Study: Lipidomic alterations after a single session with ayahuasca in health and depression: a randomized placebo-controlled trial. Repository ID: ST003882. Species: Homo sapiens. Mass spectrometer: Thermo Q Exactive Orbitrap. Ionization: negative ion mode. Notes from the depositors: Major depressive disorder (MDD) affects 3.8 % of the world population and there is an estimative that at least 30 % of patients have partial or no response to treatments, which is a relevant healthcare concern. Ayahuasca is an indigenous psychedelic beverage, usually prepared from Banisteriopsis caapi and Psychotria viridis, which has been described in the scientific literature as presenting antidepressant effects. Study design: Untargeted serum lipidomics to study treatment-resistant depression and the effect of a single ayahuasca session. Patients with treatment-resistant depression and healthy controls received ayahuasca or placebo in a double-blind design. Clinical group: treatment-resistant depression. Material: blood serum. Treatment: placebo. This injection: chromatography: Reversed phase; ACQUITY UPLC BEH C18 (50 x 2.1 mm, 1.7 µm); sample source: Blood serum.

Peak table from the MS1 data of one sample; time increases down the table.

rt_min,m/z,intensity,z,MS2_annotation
11.56,686.5694,9.4e5,1,
11.69,144.0454,5.9e5,-,
11.72,327.2541,5.8e5,-,
11.72,199.0456,5.0e5,-,
11.72,113.0609,4.8e5,-,
11.72,438.9672,4.7e5,-,
11.73,365.2672,1.6e6,1,
11.73,407.1869,1.1e6,-,
11.74,401.2182,6.3e5,-,
11.75,393.2679,7.9e5,1,
11.75,465.4311,5.6e5,-,
11.75,325.3113,4.6e5,-,
11.75,461.2395,4.5e5,-,
11.76,213.1861,1.3e6,-,
11.78,337.2362,1.4e6,-,
11.78,155.0714,6.7e5,-,
11.78,242.2208,5.3e5,-,
11.78,201.0769,5.2e5,-,
11.79,375.1663,5.0e5,-,
11.81,361.1872,4.6e5,-,
11.84,253.2174,5.8e5,-,
11.84,285.2073,5.4e5,-,
11.85,243.1602,5.2e5,-,
11.85,411.3482,4.6e5,-,
11.88,431.2287,5.8e5,-,
11.90,201.1133,8.3e5,-,
11.90,359.2077,4.8e5,-,
11.91,241.2174,2.6e6,-,C15H29O2-
11.91,273.1346,8.8e5,-,
11.91,415.2340,6.3e5,-,
11.91,345.1557,6.2e5,-,
11.91,403.1972,4.7e5,-,
11.92,315.1451,7.4e5,-,
11.92,413.2211,5.1e5,-,
11.92,227.1290,4.5e5,-,
11.92,298.2468,4.4e5,-,
11.93,293.1760,1.7e6,-,
11.93,659.5504,8.9e5,-,
11.93,228.2050,5.0e5,-,
11.94,683.5949,8.3e5,1,
11.97,369.3011,6.2e5,-,
11.98,227.1654,5.2e5,-,
11.99,403.2339,4.8e5,-,
12.01,241.1447,6.3e5,-,
12.03,215.0925,1.0e6,-,
12.03,301.1657,5.0e5,-,
12.04,213.1497,1.7e6,-,
12.04,281.2487,9.7e5,-,
12.04,269.2124,8.8e5,-,
12.04,317.1605,7.7e5,-,
12.04,299.1498,7.1e5,-,
12.04,343.1763,4.8e5,-,
12.04,299.1864,4.5e5,-,
12.05,299.2592,3.0e6,-,
12.05,297.2436,2.1e6,-,
12.05,171.1027,1.5e6,-,C9H15O3-
12.05,185.1547,8.4e5,-,
12.05,242.1762,5.5e5,-,
12.05,445.2442,4.5e5,-,
12.05,187.0976,4.5e5,-,
12.08,283.2644,1.8e7,1,
12.08,259.1552,5.8e5,-,
12.08,347.1713,4.4e5,-,
12.09,227.2017,2.9e6,-,C14H27O2-
12.09,359.1715,7.0e5,-,
12.09,126.9872,6.2e5,-,
12.09,226.1450,5.9e5,-,
12.10,381.3375,8.3e5,-,
12.10,329.1607,8.1e5,-,
12.10,345.2283,5.1e5,-,
12.13,255.2331,1.5e7,-,
12.13,199.1704,2.0e6,1,C12H23O2-
12.13,199.0977,7.2e5,-,
12.13,373.1869,6.9e5,-,
12.13,375.2027,5.3e5,-,
12.13,381.2625,4.7e5,-,
12.13,311.2956,4.7e5,-,
12.14,423.3845,6.5e5,-,
12.14,297.2800,6.5e5,-,
12.15,185.1184,5.3e5,-,
12.16,313.1650,1.0e6,-,
12.16,217.1081,6.3e5,-,
12.16,333.1557,5.8e5,-,
12.17,269.2488,1.6e6,-,
12.17,339.2904,1.0e6,1,
12.17,467.3126,5.6e5,-,
12.17,178.1238,4.7e5,-,
12.19,255.1968,1.6e6,-,
12.19,339.3267,5.4e5,-,
12.19,331.1764,5.1e5,-,
12.20,256.2365,2.5e6,-,
12.20,405.2679,6.9e5,-,
12.20,257.1033,6.0e5,-,
12.20,387.2027,5.6e5,-,
12.22,417.2125,9.4e5,-,
12.23,241.1083,9.0e5,-,
12.26,340.2032,1.5e6,-,
12.26,275.1502,5.4e5,-,
12.27,271.2282,6.9e5,-,
12.27,185.0820,6.5e5,-,
12.28,257.1396,6.9e5,-,
12.29,207.0122,1.7e6,-,
12.29,357.1921,5.9e5,-,
12.29,192.1395,4.6e5,-,
12.32,326.1878,2.7e6,-,
12.32,312.1722,2.5e6,-,
12.32,186.1136,5.6e5,-,
12.33,327.1804,9.1e5,-,
12.34,271.1190,6.4e5,-,
12.34,341.1961,5.3e5,-,
12.35,331.1400,6.2e5,-,
12.35,225.1135,4.8e5,-,
12.37,311.1688,1.4e7,-,C17H27O3S-
12.37,325.1843,1.4e7,-,C18H29O3S-
12.37,339.1999,7.3e6,-,
12.37,297.1531,5.7e6,1,
12.37,185.0278,1.8e6,-,C8H9O3S-
12.37,243.1238,7.6e5,-,
12.38,143.0713,7.1e5,-,
12.38,317.1969,5.1e5,-,
12.40,300.2626,7.5e5,-,
12.40,379.1552,5.4e5,-,
12.42,283.1917,5.9e5,-,
12.45,124.9914,1.1e7,-,
12.45,265.1481,2.4e6,-,C12H25O4S-
12.46,129.0558,1.1e6,-,C6H9O3-
12.48,393.1713,1.2e6,-,
12.50,112.9857,4.5e6,-,
12.51,389.1822,4.8e5,-,
12.57,139.0071,1.5e6,-,C3H7O4S-
12.67,259.1188,5.8e5,-,
12.67,255.1240,4.5e5,-,
12.77,353.1374,5.7e5,-,
12.83,279.0393,8.8e5,-,
12.84,248.0801,5.7e5,-,
12.85,239.0962,1.1e6,-,
12.93,497.1676,4.8e5,-,
12.93,365.1374,4.6e5,-,
12.94,129.0194,6.9e5,-,
12.95,210.9500,1.5e6,-,
12.99,171.8887,5.6e5,-,
13.00,204.0001,6.5e5,-,
13.00,198.9077,5.7e5,-,
13.01,209.9491,1.2e7,-,
13.01,182.9301,1.6e6,1,
13.02,211.9467,1.7e6,-,
13.02,483.3100,1.0e6,-,
13.03,273.0983,6.6e5,-,
13.06,173.0042,4.6e5,-,
13.07,510.3286,6.1e5,1,
13.10,170.9113,6.1e5,-,
13.11,168.9141,8.8e5,-,
13.11,188.0353,6.7e5,-,
13.11,591.2800,5.2e5,1,
13.12,202.9969,1.0e6,-,
13.13,513.3023,1.2e6,1,
13.13,245.1030,1.1e6,1,C11H17O6-
13.13,289.1294,4.6e5,-,
13.14,441.2631,1.1e7,1,
13.14,468.2818,7.1e6,1,
13.14,225.9267,1.3e6,-,
13.14,467.3052,1.2e6,-,
13.14,540.3215,1.0e6,1,
13.14,195.9331,9.8e5,-,
13.14,130.9922,5.9e5,-,
13.14,380.0327,4.8e5,-,
13.14,618.2984,4.7e5,1,
13.16,158.9754,1.6e6,-,
13.16,353.0138,1.5e6,1,
13.16,519.2792,9.9e5,1,
13.17,269.0885,1.3e6,-,
13.17,204.9938,4.4e5,-,
13.20,116.9725,3.0e6,-,
13.20,116.9286,4.4e5,-,
13.21,115.9208,1.1e6,-,
13.21,137.0275,7.5e5,-,
13.21,280.9793,6.6e5,-,
13.21,229.1080,6.1e5,-,
13.21,141.0230,4.7e5,-,
13.23,118.9696,1.2e6,-,
13.23,173.0455,1.2e6,-,
13.23,159.0662,1.2e6,-,
13.23,444.9848,4.6e5,-,
13.24,469.0292,7.4e5,-,
13.24,239.0536,5.6e5,-,
13.25,143.9914,2.5e6,-,
13.25,121.9441,9.5e5,-,
13.25,143.0350,5.5e5,-,
13.26,305.0232,4.0e6,1,
13.26,387.0263,2.2e6,-,
13.26,362.9818,8.8e5,-,
13.26,230.0281,6.1e5,-,
13.26,405.2862,5.7e5,-,
13.28,465.3074,2.0e7,1,
13.28,545.0155,1.8e6,-,
13.28,627.0187,7.3e5,1,
13.28,520.9708,7.2e5,-,
13.28,276.9587,7.0e5,-,
13.28,465.9869,6.1e5,-,
13.28,750.5445,5.7e5,1,
13.29,223.0200,4.4e6,-,
13.29,463.0126,4.1e6,1,
13.29,145.0506,3.4e6,-,
13.29,194.9557,2.2e6,-,
13.29,356.9649,2.1e6,1,
13.29,157.0506,1.9e6,-,
13.29,451.2919,1.3e6,1,
13.30,141.0169,7.4e7,1,
13.30,274.9619,1.9e6,-,
13.30,438.9677,1.3e6,-,
13.30,227.0530,7.6e5,-,
13.31,381.0093,1.2e7,-,
13.31,119.9470,3.0e6,-,
13.31,383.9838,1.2e6,-,
13.31,574.9666,6.2e5,-,
13.32,291.0076,6.7e5,-,
13.33,176.9810,1.0e6,-,
13.33,318.9953,5.0e5,-,
13.33,373.0105,4.9e5,-,
13.35,301.9807,1.4e6,-,
13.35,209.0043,4.7e5,-,
13.36,192.9586,6.8e6,-,
13.36,366.9935,2.2e6,-,
13.36,459.9702,6.3e5,-,
13.36,530.9999,5.5e5,-,
13.36,141.0225,5.2e5,-,
13.36,217.0888,4.5e5,-,
13.37,219.9775,3.6e6,-,
13.37,400.9985,1.1e6,-,
13.38,352.9290,1.4e6,-,
13.38,448.9968,1.1e6,-,
13.38,232.9246,6.3e5,-,
13.39,127.0013,3.3e6,-,
13.39,284.9906,3.0e6,1,
13.39,236.9923,2.6e6,1,
13.39,524.9828,1.4e6,1,
13.39,606.9861,9.1e5,1,
13.39,178.9783,5.6e5,-,
13.39,596.9572,4.9e5,-,
13.39,541.9732,4.8e5,-,
13.40,442.9798,2.0e6,-,
13.40,382.0127,1.5e6,1,
13.40,432.9507,1.1e6,-,
13.40,394.9816,7.2e5,1,
13.40,478.9847,6.6e5,-,
13.40,672.9341,4.7e5,-,
13.42,269.0131,6.4e5,-,
13.42,447.0351,5.7e5,1,
13.43,202.9874,1.1e7,1,
13.43,538.9985,6.1e6,-,
13.43,187.0098,1.7e6,-,
13.43,350.9478,1.4e6,-,
13.43,254.9488,1.0e6,-,
13.43,377.9667,8.4e5,-,
13.43,270.9261,5.3e5,-,
13.43,682.9716,4.8e5,-,
13.43,434.9322,4.7e5,-,
13.44,283.0287,5.9e6,-,
13.44,217.0389,2.0e6,-,
13.44,476.9845,1.8e6,1,
13.44,703.0049,9.3e5,-,
13.44,285.0262,9.1e5,-,
13.44,334.9703,7.0e5,-,
13.44,514.9541,6.9e5,-,
13.44,428.9151,5.1e5,-,
13.45,299.0061,3.1e7,1,
13.45,621.0016,2.3e6,1,
13.45,365.0315,1.4e6,-,
13.45,216.9919,1.4e6,-,
13.45,344.9990,1.1e6,-,
13.45,574.9509,8.3e5,-,
13.45,600.9692,6.9e5,-,
13.45,314.9801,5.5e5,-,
13.45,575.9537,5.4e5,-,
13.45,238.9895,4.7e5,-,
13.45,590.9392,4.7e5,-,
13.45,467.3129,4.6e5,-,
13.45,518.9656,4.5e5,-,
13.47,217.0117,1.1e6,-,
13.47,216.9169,5.9e5,-,
13.47,472.9692,4.9e5,-,
13.47,443.0149,4.8e5,-,
13.47,558.9876,4.6e5,-,
13.48,456.9955,1.5e7,1,
13.48,360.9767,2.4e6,-,
13.48,568.9482,1.3e6,1,
13.48,656.9552,6.7e5,-,
13.48,174.9924,4.9e5,-,
13.49,201.0255,3.9e7,1,
13.49,374.9921,3.6e7,1,
13.49,359.0147,1.3e7,1,
13.49,614.9846,5.2e6,1,
13.49,517.0037,3.2e6,1,
13.49,696.9879,2.7e6,1,
13.49,599.0071,1.8e6,1,
13.49,378.9851,1.8e6,-,
13.49,523.0208,1.4e6,1,
13.49,772.9739,1.1e6,1,
13.49,343.0371,1.1e6,1,
13.49,284.0302,9.3e5,-,
13.49,302.9990,7.8e5,-,
13.49,460.9887,7.5e5,-,
13.49,501.0263,7.4e5,1,
13.49,674.9931,6.5e5,1,
13.49,352.9446,6.5e5,-,
13.49,605.0241,5.9e5,-,
13.49,756.9960,5.9e5,1,
13.49,396.9829,5.9e5,-,
13.49,203.9827,5.0e5,-,
13.49,536.9744,4.8e5,-,
13.50,217.0030,2.2e8,1,
13.50,532.9814,6.1e6,1,
13.50,441.0178,3.5e6,1,
13.50,690.9708,1.3e6,1,
13.50,540.0020,1.0e6,-,
13.50,681.0104,7.8e5,1,
13.50,778.9911,7.1e5,1,
13.50,379.0035,5.9e5,-,
13.50,554.9720,4.7e5,-,
13.50,141.0232,4.6e5,-,
13.50,854.9770,4.5e5,-,
13.52,220.9958,4.8e6,1,
13.52,537.3467,2.6e6,1,
13.52,311.1688,2.3e6,-,
13.52,686.5690,1.7e6,1,
13.52,540.3211,1.3e6,-,
13.52,513.3024,1.3e6,1,
13.52,659.5495,9.6e5,-,
13.52,451.2108,4.6e5,-,
13.53,264.9461,5.2e5,-,
13.53,519.0018,4.7e5,-,
13.54,216.9888,6.2e5,-,
13.54,224.9928,6.2e5,-,
13.54,217.0891,5.9e5,-,
13.64,216.9195,5.2e5,-,
13.67,132.8678,8.6e5,-,
13.69,134.8650,5.5e5,-,
13.77,194.9281,8.1e5,-,
13.77,276.9313,7.6e5,-,
13.77,254.9494,7.4e5,-,
13.78,200.9451,5.2e5,-,
13.82,146.9659,1.4e7,-,
